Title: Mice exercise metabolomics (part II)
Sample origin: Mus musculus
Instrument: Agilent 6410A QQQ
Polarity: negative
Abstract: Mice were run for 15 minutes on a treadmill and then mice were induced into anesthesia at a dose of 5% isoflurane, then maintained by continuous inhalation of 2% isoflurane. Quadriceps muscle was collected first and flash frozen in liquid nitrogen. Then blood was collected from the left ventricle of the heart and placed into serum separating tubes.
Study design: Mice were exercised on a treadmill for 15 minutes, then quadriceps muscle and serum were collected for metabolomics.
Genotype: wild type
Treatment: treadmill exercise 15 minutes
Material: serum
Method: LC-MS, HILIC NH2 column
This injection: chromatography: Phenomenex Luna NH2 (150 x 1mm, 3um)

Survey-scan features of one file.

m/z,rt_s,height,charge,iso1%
197.806,526,1.7e3,-,-
129.093,527,8.4e2,-,-
750.497,528,3.7e3,-,-
709.461,528,1.0e3,-,-
380.979,528,9.8e2,-,-
330.981,528,8.7e2,-,-
227.066,529,9.9e2,-,-
308.033,530,1.3e3,-,-
127.002,530,8.6e2,-,-
433.977,531,8.1e2,-,-
283.264,532,3.2e3,-,-
167.044,533,2.3e3,-,-
109.042,533,1.9e3,-,-
418.002,534,2.0e3,-,-
230.987,534,1.4e3,-,-
279.233,535,1.2e3,-,-
350.016,536,8.6e2,-,-
205.023,537,1.1e3,-,-
227.202,538,1.3e3,-,-
330.972,538,9.7e2,-,-
241.217,538,8.3e2,-,-
125.096,539,1.4e3,-,-
262.138,540,3.1e3,-,-
172.958,540,1.5e3,-,-
751.504,540,1.5e3,2,61
203.021,541,3.9e3,-,-
299.108,541,1.3e3,-,-
180.989,541,8.8e2,-,-
159.103,542,2.9e3,-,-
143.108,542,1.6e3,-,-
187.098,543,2.7e3,-,-
697.463,543,1.8e3,-,-
281.247,543,8.7e2,-,-
297.112,544,3.3e3,1,18
183.964,545,1.9e3,-,-
174.091,546,2.5e3,-,-
167.046,546,1.4e3,-,-
346.119,547,2.6e3,-,-
157.125,547,2.3e3,-,-
172.960,547,1.6e3,-,-
697.963,549,1.7e3,-,-
330.977,550,1.0e3,-,-
235.182,550,8.9e2,-,-
59.015,551,1.2e3,-,-
739.504,552,2.0e3,2,48
176.045,552,1.8e3,-,-
172.958,553,2.2e3,-,-
698.470,553,2.1e3,2,92
128.038,554,1.9e3,-,-
208.939,554,1.2e3,-,-
168.035,554,8.4e2,-,-
726.999,555,2.5e3,-,-
193.054,557,1.7e3,-,-
180.990,558,1.0e3,-,-
223.040,559,9.9e2,-,-
713.995,561,1.5e3,-,-
263.057,562,1.9e3,-,-
699.475,562,1.4e3,2,64
183.963,562,1.2e3,-,-
727.501,562,1.1e3,-,-
227.203,562,1.0e3,-,-
129.093,562,9.2e2,-,-
171.139,563,1.7e3,-,-
180.991,563,9.4e2,-,-
325.022,564,1.6e3,-,-
326.033,564,8.7e2,-,-
199.173,564,8.4e2,-,-
616.363,565,1.9e3,2,78
321.131,565,1.2e3,-,-
195.044,566,1.6e3,-,-
713.492,567,2.5e3,-,-
227.200,567,8.5e2,-,-
717.475,568,8.1e2,-,-
285.102,569,3.1e3,-,-
182.008,569,1.2e3,-,-
617.372,569,1.2e3,1,63
288.069,569,1.1e3,-,-
131.079,570,1.4e3,-,-
316.064,570,1.3e3,-,-
162.838,571,1.2e3,-,-
353.138,571,9.0e2,-,-
317.161,572,1.4e3,-,-
388.137,572,9.9e2,-,-
700.483,572,9.1e2,2,74
134.895,573,3.2e3,-,-
274.053,573,2.9e3,1,20
330.080,573,1.4e3,-,-
125.009,573,1.3e3,-,-
265.148,573,1.2e3,-,-
235.042,573,1.1e3,-,-
714.497,573,9.4e2,-,-
235.039,574,1.2e3,-,-
182.011,574,1.2e3,-,-
341.031,574,8.5e2,-,-
345.090,575,2.6e3,-,-
334.151,575,1.3e3,-,-
325.031,575,1.3e3,-,-
331.103,576,1.5e3,-,-
334.147,576,1.2e3,-,-
417.073,576,1.0e3,-,-
284.088,576,9.7e2,-,-
154.175,576,9.4e2,-,-
330.972,576,8.5e2,-,-
1185.736,577,3.0e3,1,67
701.191,577,2.9e3,-,-
592.363,577,2.8e3,2,69
1187.749,577,2.5e3,1,59
593.368,577,2.5e3,2,57
195.040,577,1.5e3,-,-
232.925,577,1.5e3,-,-
330.921,577,1.2e3,1,35
347.093,577,1.2e3,-,-
162.840,577,1.1e3,-,-
209.024,577,1.0e3,-,-
271.156,577,9.1e2,-,-
258.922,578,2.2e3,-,-
689.440,578,1.2e3,-,-
329.095,578,1.2e3,-,-
137.036,578,1.2e3,-,-
154.947,578,1.2e3,-,-
522.287,578,1.1e3,-,-
227.202,578,9.5e2,-,-
210.933,579,2.1e3,-,-
297.147,579,1.8e3,-,-
339.035,579,1.7e3,-,-
312.909,580,1.4e3,-,-
388.132,580,9.8e2,-,-
544.271,580,8.7e2,-,-
317.099,580,8.4e2,-,-
594.374,581,1.1e3,2,47
417.070,581,9.2e2,-,-
310.084,581,8.4e2,-,-
345.094,582,2.1e3,-,-
173.086,582,1.4e3,-,-
703.189,582,1.3e3,-,-
702.195,582,1.0e3,-,-
250.044,582,8.3e2,-,-
199.170,582,8.1e2,-,-
201.057,583,2.0e3,-,-
212.020,583,1.8e3,-,-
205.017,583,1.8e3,-,-
311.073,583,1.5e3,-,-
136.893,583,1.5e3,-,-
160.842,583,1.4e3,-,-
323.098,583,1.2e3,-,-
127.048,583,1.2e3,-,-
217.117,583,9.0e2,-,-
690.444,583,8.3e2,-,-
413.060,583,8.2e2,-,-
285.099,584,2.7e3,-,-
308.087,584,1.4e3,-,-
275.109,584,1.0e3,-,-
194.991,584,9.7e2,-,-
419.086,585,3.0e3,1,23
126.005,585,1.0e3,-,-
297.027,585,9.6e2,-,-
521.152,585,8.6e2,-,-
405.069,586,3.4e3,1,25
192.998,586,2.5e3,-,-
418.090,586,1.0e3,-,-
535.170,586,8.2e2,-,-
269.979,587,1.7e3,-,-
189.004,587,1.5e3,-,-
92.929,590,8.1e2,-,-
197.806,592,2.7e3,-,-
214.049,594,3.4e3,-,-
202.047,594,1.1e3,-,-
188.170,594,8.6e2,-,-
197.808,595,2.9e3,-,-
280.980,595,8.3e2,-,-
412.992,597,9.2e2,-,-
315.046,599,1.9e3,-,-
315.107,599,8.7e2,-,-
301.095,601,1.6e3,-,-
433.124,601,1.4e3,-,-
146.983,602,3.7e3,-,-
780.299,603,2.1e3,-,-
910.322,603,8.2e2,-,-
171.028,604,3.4e3,-,-
364.130,604,1.8e3,-,-
115.073,604,1.5e3,-,-
956.975,605,4.0e3,-,-
1041.402,605,2.0e3,-,-
167.101,605,1.5e3,-,-
275.094,606,2.5e3,-,-
648.216,606,1.8e3,1,29
367.105,606,1.1e3,-,-
781.300,606,9.9e2,-,-
387.114,606,8.7e2,-,-
181.049,607,2.8e3,-,-
837.255,607,1.3e3,-,-
277.089,607,1.2e3,-,-
577.151,607,1.1e3,-,-
905.336,608,2.2e3,1,44
1042.404,608,1.1e3,1,50
241.216,608,1.0e3,-,-
178.099,609,1.9e3,-,-
151.052,609,1.8e3,-,-
242.121,609,9.3e2,-,-
823.281,610,2.2e3,-,-
